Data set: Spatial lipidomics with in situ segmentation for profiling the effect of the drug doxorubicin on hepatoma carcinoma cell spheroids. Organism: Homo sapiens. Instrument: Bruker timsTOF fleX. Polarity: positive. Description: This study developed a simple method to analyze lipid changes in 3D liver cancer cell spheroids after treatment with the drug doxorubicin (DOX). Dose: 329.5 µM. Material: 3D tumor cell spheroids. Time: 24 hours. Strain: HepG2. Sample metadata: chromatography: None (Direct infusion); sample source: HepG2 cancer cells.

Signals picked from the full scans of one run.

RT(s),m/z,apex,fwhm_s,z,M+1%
586,754.527,6.4e3,1,1,46
586,733.548,5.4e3,1,-,-
586,780.542,4.1e3,1,-,-
586,395.111,3.8e3,1,-,-
586,783.561,5.2e3,1,-,-
587,273.036,1.4e4,1,1,16
587,782.558,1.1e4,1,-,-
587,395.111,3.8e3,1,1,17
587,760.575,1.9e4,1,1,44
587,732.545,1.5e4,1,1,46
587,786.591,9.7e3,1,1,48
587,758.560,8.1e3,1,1,46
587,706.529,4.9e3,1,1,45
588,457.014,4.8e3,0,-,-
588,273.035,1.4e4,0,1,16
589,809.576,3.9e3,1,-,-
589,808.573,7.7e3,1,-,-
589,780.542,5.3e3,2,-,-
589,761.579,6.5e3,2,-,-
589,787.594,5.4e3,2,-,-
589,760.575,1.4e4,3,-,-
589,273.036,1.6e4,1,1,18
589,732.544,1.2e4,3,1,47
589,786.591,1.1e4,2,-,-
589,758.560,8.1e3,2,1,46
590,357.973,4.3e3,0,1,28
590,361.967,6.9e3,1,-,-
591,395.111,7.4e3,1,1,14
591,527.152,4.4e3,2,1,18
593,760.575,1.5e4,2,1,42
593,732.544,1.2e4,1,1,44
593,273.036,9.4e3,0,-,-
593,786.591,9.0e3,1,1,48
593,758.560,8.9e3,0,1,49
593,808.573,7.3e3,2,1,52
594,395.111,4.9e3,1,-,-
594,754.526,6.7e3,2,1,44
594,783.561,4.9e3,2,-,-
594,273.035,6.1e3,1,-,-
594,457.014,8.1e3,0,-,-
